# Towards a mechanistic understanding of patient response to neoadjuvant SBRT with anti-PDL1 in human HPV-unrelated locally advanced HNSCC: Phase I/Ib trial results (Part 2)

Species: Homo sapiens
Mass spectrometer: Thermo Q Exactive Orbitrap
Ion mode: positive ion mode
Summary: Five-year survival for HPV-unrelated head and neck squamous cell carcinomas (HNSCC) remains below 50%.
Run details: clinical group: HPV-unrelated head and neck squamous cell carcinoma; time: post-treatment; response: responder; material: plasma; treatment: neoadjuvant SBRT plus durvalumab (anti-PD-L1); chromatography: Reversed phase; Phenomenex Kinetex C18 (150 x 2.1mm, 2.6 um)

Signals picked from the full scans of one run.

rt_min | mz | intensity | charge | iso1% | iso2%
3.45 | 151.131 | 6.8e3 | - | - | -
3.45 | 226.180 | 6.8e3 | - | - | -
3.45 | 359.240 | 5.9e3 | - | - | -
3.45 | 155.154 | 4.8e3 | - | - | -
3.45 | 148.987 | 4.6e3 | - | - | -
3.45 | 111.522 | 4.4e3 | - | - | -
3.45 | 164.143 | 3.3e3 | - | - | -
3.45 | 195.123 | 3.3e3 | - | - | -
3.45 | 544.339 | 3.2e3 | - | - | -
3.45 | 144.931 | 3.2e3 | - | - | -
3.45 | 215.125 | 2.8e3 | - | - | -
3.45 | 797.527 | 2.8e3 | - | - | -
3.45 | 443.333 | 2.5e3 | - | - | -
3.45 | 179.064 | 2.4e3 | - | - | -
3.45 | 231.251 | 2.4e3 | - | - | -
3.45 | 187.126 | 2.2e3 | - | - | -
3.45 | 226.035 | 2.1e3 | - | - | -
3.45 | 452.393 | 2.0e3 | - | - | -
3.46 | 171.100 | 2.5e4 | - | - | -
3.46 | 666.367 | 1.6e4 | - | - | -
3.46 | 135.067 | 6.8e3 | - | - | -
3.46 | 550.627 | 4.4e3 | - | - | -
3.46 | 615.459 | 4.0e3 | - | - | -
3.46 | 226.216 | 3.5e3 | - | - | -
3.46 | 227.154 | 3.2e3 | - | - | -
3.47 | 724.258 | 2.1e4 | 1 | 34 | 46
3.47 | 684.318 | 2.7e3 | - | - | -
3.48 | 638.336 | 4.0e4 | 1 | 35 | -
3.48 | 621.310 | 1.6e4 | 1 | 34 | -
3.48 | 643.292 | 1.6e4 | 1 | 32 | -
3.48 | 112.519 | 2.3e3 | - | - | -
3.48 | 125.084 | 1.9e3 | - | - | -
3.48 | 562.326 | 1.9e3 | - | - | -
3.49 | 81.045 | 9.2e4 | - | - | -
3.49 | 140.082 | 5.3e4 | - | - | -
3.49 | 99.055 | 2.8e4 | - | - | -
3.49 | 98.071 | 1.1e4 | - | - | -
3.49 | 336.326 | 9.7e3 | - | - | -
3.49 | 71.060 | 8.3e3 | - | - | -
3.49 | 145.031 | 3.1e3 | - | - | -
3.49 | 224.011 | 2.1e3 | - | - | -
3.49 | 296.295 | 2.0e3 | - | - | -
3.49 | 98.096 | 2.0e3 | - | - | -
3.49 | 103.006 | 1.6e3 | - | - | -
3.50 | 202.159 | 1.7e3 | - | - | -
3.51 | 431.351 | 2.4e3 | - | - | -
3.52 | 158.154 | 3.8e3 | - | - | -
3.52 | 199.180 | 3.4e3 | - | - | -
3.52 | 522.596 | 1.9e3 | - | - | -
3.52 | 131.956 | 1.9e3 | - | - | -
3.52 | 137.107 | 1.6e3 | - | - | -
3.53 | 212.201 | 2.5e3 | - | - | -
3.53 | 171.185 | 2.0e3 | - | - | -
3.53 | 182.018 | 2.0e3 | - | - | -
3.54 | 103.095 | 1.9e3 | - | - | -
3.54 | 81.045 | 8.5e4 | - | - | -
3.54 | 140.082 | 4.7e4 | - | - | -
3.54 | 99.055 | 2.3e4 | - | - | -
3.54 | 98.071 | 1.3e4 | - | - | -
3.54 | 71.060 | 1.0e4 | - | - | -
3.54 | 136.087 | 9.7e3 | - | - | -
3.54 | 152.082 | 6.2e3 | - | - | -
3.54 | 167.093 | 3.7e3 | - | - | -
3.54 | 123.055 | 2.4e3 | - | - | -
3.54 | 482.360 | 2.0e3 | - | - | -
3.54 | 188.978 | 1.7e3 | - | - | -
3.54 | 279.231 | 1.6e3 | - | - | -
3.54 | 254.190 | 1.5e3 | - | - | -
3.55 | 610.183 | 1.4e4 | 1 | 43 | 44
3.55 | 617.474 | 7.5e3 | 1 | 42 | -
3.55 | 113.017 | 5.1e3 | - | - | -
3.55 | 200.070 | 4.8e3 | - | - | -
3.55 | 796.617 | 3.9e3 | - | - | -
3.55 | 213.983 | 3.5e3 | - | - | -
3.55 | 752.558 | 3.4e3 | - | - | -
3.55 | 326.378 | 3.1e3 | - | - | -
3.55 | 145.033 | 2.8e3 | - | - | -
3.55 | 172.152 | 2.7e3 | - | - | -
3.55 | 140.996 | 2.7e3 | - | - | -
3.55 | 272.258 | 2.6e3 | - | - | -
3.55 | 144.924 | 2.4e3 | - | - | -
3.55 | 130.533 | 2.3e3 | - | - | -
3.55 | 274.273 | 2.3e3 | - | - | -
3.55 | 188.957 | 2.1e3 | - | - | -
3.55 | 139.050 | 1.9e3 | - | - | -
3.55 | 185.988 | 1.6e3 | - | - | -
3.56 | 100.076 | 1.3e4 | - | - | -
3.56 | 84.057 | 7.1e3 | - | - | -
3.56 | 111.522 | 6.1e3 | - | - | -
3.56 | 172.956 | 3.4e3 | - | - | -
3.56 | 176.953 | 3.3e3 | - | - | -
3.56 | 103.050 | 2.7e3 | - | - | -
3.56 | 119.089 | 2.6e3 | - | - | -
3.56 | 91.006 | 2.5e3 | - | - | -
3.56 | 169.133 | 1.9e3 | - | - | -
3.56 | 230.140 | 1.8e3 | - | - | -
3.56 | 443.333 | 1.6e3 | - | - | -
3.57 | 132.035 | 5.6e3 | - | - | -
3.57 | 135.084 | 3.0e3 | - | - | -
3.57 | 508.376 | 2.3e3 | - | - | -
3.57 | 743.574 | 2.1e3 | - | - | -
3.57 | 79.042 | 1.8e3 | - | - | -
3.57 | 93.057 | 1.6e3 | - | - | -
3.57 | 113.107 | 1.4e3 | - | - | -
3.58 | 219.976 | 3.1e3 | - | - | -
3.58 | 89.507 | 1.1e3 | - | - | -
3.59 | 195.993 | 3.2e3 | - | - | -
3.59 | 91.504 | 2.0e3 | - | - | -
3.60 | 98.984 | 1.2e3 | - | - | -
3.60 | 136.087 | 9.6e3 | - | - | -
3.60 | 152.082 | 6.2e3 | - | - | -
3.60 | 120.055 | 5.5e3 | - | - | -
3.60 | 884.606 | 4.7e3 | 1 | 60 | -
3.60 | 771.068 | 3.1e3 | - | - | -
3.60 | 240.232 | 2.2e3 | - | - | -
3.60 | 735.571 | 2.2e3 | - | - | -
3.60 | 155.118 | 2.1e3 | - | - | -
3.61 | 81.045 | 1.1e5 | 1 | 4 | -
3.61 | 140.082 | 4.8e4 | - | - | -
3.61 | 536.165 | 2.2e4 | 1 | 43 | 30
3.61 | 104.107 | 1.6e4 | - | - | -
3.61 | 98.071 | 1.2e4 | - | - | -
3.61 | 139.915 | 1.1e4 | - | - | -
3.61 | 557.094 | 9.9e3 | 1 | 32 | 28
3.61 | 217.979 | 7.5e3 | - | - | -
3.61 | 143.118 | 4.2e3 | - | - | -
3.61 | 94.052 | 4.0e3 | - | - | -
3.61 | 152.047 | 3.6e3 | - | - | -
3.61 | 125.084 | 2.6e3 | - | - | -
3.61 | 224.988 | 2.5e3 | - | - | -
3.61 | 797.083 | 2.0e3 | - | - | -
3.61 | 197.103 | 1.8e3 | - | - | -
3.61 | 526.430 | 1.8e3 | - | - | -
3.61 | 751.573 | 1.7e3 | - | - | -
3.61 | 290.074 | 1.5e3 | - | - | -
3.62 | 107.070 | 2.0e3 | - | - | -
3.63 | 99.055 | 3.3e4 | - | - | -
3.63 | 100.063 | 2.3e4 | - | - | -
3.63 | 179.093 | 1.7e4 | - | - | -
3.63 | 71.060 | 1.4e4 | - | - | -
3.63 | 862.624 | 6.4e3 | 1 | 67 | -
3.63 | 612.519 | 2.7e3 | - | - | -
3.63 | 793.557 | 1.8e3 | - | - | -
3.63 | 70.065 | 1.2e3 | - | - | -
3.64 | 617.475 | 6.3e3 | - | - | -
3.64 | 595.492 | 3.6e3 | - | - | -
3.64 | 795.572 | 3.6e3 | - | - | -
3.64 | 112.021 | 3.4e3 | - | - | -
3.64 | 786.655 | 2.2e3 | - | - | -
3.64 | 188.979 | 2.1e3 | - | - | -
3.65 | 468.389 | 1.5e3 | - | - | -
3.66 | 111.522 | 5.5e3 | - | - | -
3.66 | 120.025 | 3.2e3 | - | - | -
3.66 | 238.003 | 1.9e3 | - | - | -
3.66 | 91.006 | 1.7e3 | - | - | -
3.66 | 98.961 | 1.7e3 | - | - | -
3.66 | 215.983 | 1.4e4 | 1 | 10 | -
3.66 | 807.066 | 3.0e3 | - | - | -
3.66 | 544.339 | 2.9e3 | - | - | -
3.66 | 746.567 | 2.7e3 | - | - | -
3.66 | 218.978 | 2.4e3 | - | - | -
3.66 | 730.593 | 2.4e3 | - | - | -
3.66 | 140.107 | 1.6e3 | - | - | -
3.67 | 281.164 | 1.3e4 | - | - | -
3.67 | 102.074 | 1.2e4 | - | - | -
3.67 | 174.957 | 7.7e3 | - | - | -
3.67 | 240.121 | 6.3e3 | - | - | -
3.67 | 811.666 | 5.7e3 | - | - | -
3.67 | 233.110 | 5.7e3 | - | - | -
3.67 | 782.060 | 4.2e3 | 1 | 58 | -
3.67 | 770.566 | 3.9e3 | 1 | 77 | -
3.67 | 133.530 | 3.8e3 | - | - | -
3.67 | 773.588 | 2.8e3 | - | - | -
3.67 | 797.526 | 2.8e3 | - | - | -
3.67 | 766.571 | 2.7e3 | - | - | -
3.67 | 837.618 | 2.6e3 | - | - | -
3.67 | 299.110 | 2.6e3 | - | - | -
3.67 | 796.076 | 2.5e3 | - | - | -
3.67 | 158.986 | 2.5e3 | - | - | -
3.67 | 151.123 | 2.4e3 | - | - | -
3.67 | 784.523 | 2.0e3 | - | - | -
3.67 | 769.559 | 1.9e3 | 2 | 132 | -
3.67 | 836.668 | 1.7e3 | - | - | -
3.67 | 202.159 | 1.4e3 | - | - | -
3.68 | 285.334 | 2.7e3 | - | - | -
3.68 | 858.596 | 2.5e3 | - | - | -
3.68 | 482.405 | 2.1e3 | - | - | -
3.68 | 184.112 | 2.0e3 | - | - | -
3.68 | 190.957 | 1.5e3 | - | - | -
3.70 | 130.095 | 4.6e3 | - | - | -
3.70 | 808.075 | 2.2e3 | - | - | -
3.71 | 443.334 | 1.5e3 | - | - | -
3.72 | 299.138 | 1.1e4 | - | - | -
3.72 | 244.960 | 3.7e3 | - | - | -
3.72 | 164.998 | 3.6e3 | - | - | -
3.72 | 842.523 | 3.5e3 | - | - | -
3.72 | 585.270 | 1.3e5 | 1 | 36 | 8
3.72 | 629.234 | 4.2e4 | 1 | 42 | 8
3.72 | 584.262 | 1.9e4 | - | - | -
3.72 | 607.252 | 1.4e4 | 1 | 34 | -
3.72 | 254.823 | 5.9e3 | - | - | -
3.72 | 651.215 | 5.6e3 | - | - | -
3.72 | 758.222 | 4.6e3 | - | - | -
3.72 | 258.817 | 2.9e3 | - | - | -
3.73 | 121.974 | 8.4e4 | - | - | -
3.73 | 196.865 | 1.6e4 | - | - | -
3.73 | 181.930 | 1.0e4 | - | - | -
3.74 | 308.816 | 1.1e4 | - | - | -
3.74 | 110.071 | 1.1e4 | - | - | -
3.74 | 132.987 | 6.4e3 | - | - | -
3.74 | 116.107 | 6.4e3 | - | - | -
3.74 | 109.076 | 6.3e3 | - | - | -
3.74 | 135.003 | 5.8e3 | - | - | -
3.74 | 280.821 | 5.5e3 | - | - | -
3.74 | 200.859 | 5.4e3 | - | - | -
3.74 | 174.127 | 4.6e3 | - | - | -
3.74 | 258.980 | 3.0e3 | - | - | -
3.75 | 124.087 | 3.8e5 | 1 | 5 | -
3.75 | 226.951 | 3.2e5 | 1 | 3 | -
3.75 | 158.964 | 3.0e5 | - | - | -
3.75 | 69.045 | 2.4e5 | 1 | 3 | -
3.75 | 153.138 | 2.4e5 | 1 | 9 | -
3.75 | 88.112 | 2.4e5 | 1 | 5 | -
3.75 | 216.922 | 2.2e5 | - | - | -
3.75 | 89.068 | 2.2e5 | - | - | -
3.75 | 82.945 | 1.4e5 | - | - | -
3.75 | 145.979 | 1.4e5 | - | - | -
3.75 | 780.551 | 1.4e5 | 1 | 45 | -
3.75 | 150.128 | 1.3e5 | 1 | 9 | -
3.75 | 107.967 | 1.2e5 | - | - | -
3.75 | 132.003 | 1.1e5 | 1 | 4 | -
3.75 | 162.907 | 1.0e5 | - | - | -
3.75 | 247.166 | 9.1e4 | 1 | 15 | -
3.75 | 113.071 | 9.1e4 | - | - | -
3.75 | 782.566 | 8.1e4 | 1 | 52 | -
3.75 | 147.977 | 6.8e4 | - | - | -
3.75 | 122.096 | 6.6e4 | - | - | -
3.75 | 86.096 | 6.4e4 | - | - | -
3.75 | 148.935 | 6.4e4 | - | - | -
3.75 | 203.933 | 6.4e4 | - | - | -
3.75 | 218.919 | 6.0e4 | - | - | -
3.75 | 171.185 | 5.8e4 | - | - | -
3.75 | 96.922 | 5.7e4 | - | - | -
3.75 | 184.889 | 4.7e4 | - | - | -
3.75 | 173.201 | 4.7e4 | - | - | -
3.75 | 148.993 | 4.5e4 | - | - | -
3.75 | 242.925 | 4.3e4 | - | - | -
3.75 | 206.894 | 4.3e4 | - | - | -
3.75 | 294.938 | 4.2e4 | - | - | -
3.75 | 138.906 | 4.0e4 | - | - | -
3.75 | 136.112 | 3.9e4 | 1 | 10 | -
3.75 | 243.941 | 3.1e4 | - | - | -
3.75 | 121.966 | 3.1e4 | - | - | -
3.75 | 832.582 | 3.0e4 | 1 | 59 | -
3.75 | 190.902 | 3.0e4 | - | - | -
3.75 | 165.925 | 2.8e4 | - | - | -
3.75 | 231.928 | 2.7e4 | - | - | -
3.75 | 232.896 | 2.7e4 | - | - | -
3.75 | 176.143 | 2.6e4 | - | - | -
3.75 | 194.117 | 2.5e4 | - | - | -
3.75 | 362.926 | 2.5e4 | - | - | -
3.75 | 208.891 | 2.5e4 | - | - | -
3.75 | 352.897 | 2.4e4 | - | - | -
3.75 | 316.848 | 2.4e4 | - | - | -
3.75 | 140.904 | 2.3e4 | - | - | -
3.75 | 174.938 | 2.3e4 | - | - | -
3.75 | 128.143 | 2.2e4 | - | - | -
3.75 | 118.122 | 2.2e4 | - | - | -
3.75 | 130.159 | 2.2e4 | - | - | -
3.75 | 198.862 | 2.1e4 | - | - | -
3.75 | 220.865 | 2.0e4 | - | - | -
3.75 | 185.115 | 1.9e4 | - | - | -
3.75 | 111.092 | 1.9e4 | - | - | -
3.75 | 116.082 | 1.9e4 | - | - | -
3.75 | 306.819 | 1.9e4 | - | - | -
3.75 | 150.932 | 1.8e4 | - | - | -
3.75 | 262.180 | 1.7e4 | - | - | -
3.75 | 274.881 | 1.7e4 | - | - | -
3.75 | 252.876 | 1.6e4 | - | - | -
3.75 | 258.889 | 1.5e4 | - | - | -
3.75 | 614.340 | 1.5e4 | - | - | -
3.75 | 838.509 | 1.4e4 | 1 | 56 | -
3.75 | 163.907 | 1.4e4 | - | - | -
3.75 | 165.113 | 1.4e4 | - | - | -
3.75 | 230.894 | 1.4e4 | - | - | -
3.75 | 848.538 | 1.4e4 | - | - | -
3.75 | 234.894 | 1.4e4 | - | - | -
3.75 | 139.915 | 1.3e4 | - | - | -
3.75 | 179.933 | 1.3e4 | - | - | -
3.75 | 160.996 | 1.3e4 | - | - | -
3.75 | 311.125 | 1.3e4 | - | - | -
3.75 | 98.919 | 1.2e4 | - | - | -
3.75 | 850.552 | 1.2e4 | 1 | 33 | -
3.75 | 233.912 | 1.2e4 | - | - | -
3.75 | 116.143 | 1.1e4 | - | - | -
3.75 | 210.978 | 1.1e4 | - | - | -
3.75 | 141.102 | 1.1e4 | - | - | -
3.75 | 830.566 | 1.1e4 | 1 | 58 | -
3.75 | 242.847 | 1.1e4 | - | - | -
3.75 | 248.860 | 1.1e4 | - | - | -
3.75 | 127.086 | 1.1e4 | - | - | -
3.75 | 276.878 | 1.0e4 | - | - | -
3.75 | 79.990 | 1.0e4 | - | - | -
3.75 | 171.943 | 1.0e4 | - | - | -
3.75 | 137.096 | 9.7e3 | - | - | -
3.75 | 178.881 | 9.6e3 | - | - | -
3.75 | 167.923 | 9.6e3 | - | - | -
3.75 | 318.845 | 9.5e3 | - | - | -
3.75 | 247.884 | 9.3e3 | - | - | -
3.75 | 164.143 | 9.3e3 | - | - | -
3.75 | 342.868 | 9.1e3 | - | - | -
3.75 | 250.177 | 9.0e3 | - | - | -
3.75 | 604.311 | 8.9e3 | 1 | 49 | 35
3.75 | 264.852 | 8.6e3 | - | - | -
3.75 | 148.112 | 8.6e3 | - | - | -
3.75 | 142.123 | 8.3e3 | - | - | -
3.75 | 173.078 | 8.2e3 | - | - | -
3.75 | 266.849 | 8.1e3 | - | - | -
3.75 | 796.524 | 7.9e3 | - | - | -
3.75 | 90.091 | 7.8e3 | - | - | -
3.75 | 106.039 | 7.8e3 | - | - | -
3.75 | 344.865 | 7.6e3 | - | - | -
3.75 | 123.091 | 7.4e3 | - | - | -
3.75 | 115.086 | 7.3e3 | - | - | -
3.75 | 223.883 | 7.3e3 | - | - | -
3.75 | 141.139 | 7.1e3 | - | - | -
3.75 | 354.285 | 7.0e3 | - | - | -
3.75 | 106.001 | 7.0e3 | - | - | -
3.75 | 87.092 | 6.9e3 | - | - | -
3.75 | 222.868 | 6.8e3 | - | - | -
3.75 | 256.820 | 6.5e3 | - | - | -
3.75 | 332.839 | 6.5e3 | - | - | -
3.75 | 213.141 | 6.3e3 | - | - | -
3.75 | 192.138 | 6.2e3 | - | - | -
3.75 | 278.824 | 6.2e3 | - | - | -
3.75 | 900.568 | 6.1e3 | - | - | -
3.75 | 410.855 | 5.9e3 | - | - | -
3.75 | 200.949 | 5.9e3 | - | - | -
3.75 | 225.881 | 5.9e3 | - | - | -
3.75 | 864.523 | 5.7e3 | - | - | -
3.75 | 178.159 | 5.6e3 | - | - | -
3.75 | 708.264 | 5.5e3 | - | - | -
3.75 | 65.019 | 5.4e3 | - | - | -
3.75 | 453.333 | 5.0e3 | - | - | -
3.75 | 646.278 | 4.9e3 | - | - | -
3.75 | 154.880 | 4.9e3 | - | - | -
3.75 | 550.627 | 4.8e3 | - | - | -
3.75 | 137.948 | 4.8e3 | - | - | -
3.75 | 210.888 | 4.8e3 | - | - | -
3.75 | 755.538 | 4.7e3 | - | - | -
3.75 | 244.844 | 4.7e3 | - | - | -
3.75 | 144.113 | 4.3e3 | - | - | -
3.75 | 173.941 | 4.2e3 | - | - | -
3.75 | 78.031 | 4.1e3 | - | - | -
3.75 | 291.871 | 4.1e3 | - | - | -
3.75 | 794.566 | 4.1e3 | - | - | -
3.75 | 759.222 | 4.0e3 | - | - | -
3.75 | 333.838 | 3.9e3 | - | - | -
3.75 | 99.091 | 3.5e3 | - | - | -
3.75 | 906.496 | 3.5e3 | - | - | -
3.75 | 891.543 | 3.3e3 | - | - | -
3.75 | 822.539 | 3.3e3 | - | - | -
3.75 | 805.554 | 3.2e3 | - | - | -
3.75 | 281.842 | 2.8e3 | - | - | -
3.76 | 100.112 | 1.2e5 | - | - | -
3.76 | 230.247 | 8.9e4 | - | - | -
3.76 | 304.299 | 8.7e4 | - | - | -
3.76 | 140.068 | 5.9e4 | - | - | -
3.76 | 117.139 | 5.2e4 | - | - | -
3.76 | 332.331 | 3.6e4 | 1 | 27 | -
3.76 | 806.566 | 3.6e4 | 1 | 60 | -
3.76 | 542.321 | 3.3e4 | - | - | -
3.76 | 258.279 | 3.2e4 | - | - | -
3.76 | 725.556 | 2.5e4 | 1 | 45 | -
3.76 | 284.331 | 2.3e4 | - | - | -
3.76 | 194.154 | 2.3e4 | - | - | -
3.76 | 256.299 | 1.8e4 | - | - | -
3.76 | 94.065 | 1.4e4 | - | - | -
3.76 | 809.587 | 1.2e4 | - | - | -
3.76 | 125.082 | 1.1e4 | - | - | -
3.76 | 733.557 | 7.7e3 | - | - | -
3.76 | 389.973 | 7.0e3 | - | - | -
3.76 | 568.337 | 6.7e3 | - | - | -
3.76 | 72.081 | 5.9e3 | - | - | -
3.76 | 504.305 | 5.3e3 | - | - | -
3.76 | 790.571 | 4.7e3 | - | - | -
3.76 | 548.358 | 4.6e3 | - | - | -
3.77 | 249.915 | 1.7e4 | - | - | -
3.78 | 327.918 | 6.1e4 | - | - | -
3.78 | 312.942 | 5.6e4 | - | - | -
3.78 | 329.918 | 5.0e4 | - | - | -
3.78 | 151.035 | 4.1e5 | - | - | -
3.78 | 204.020 | 3.0e5 | - | - | -
3.78 | 338.907 | 1.7e5 | - | - | -
3.78 | 192.062 | 8.3e4 | - | - | -
3.78 | 332.911 | 6.3e4 | - | - | -
3.78 | 332.917 | 4.9e4 | - | - | -
3.79 | 336.909 | 2.6e5 | - | - | -
3.79 | 114.558 | 1.9e5 | - | - | -
3.79 | 123.049 | 1.9e5 | - | - | -
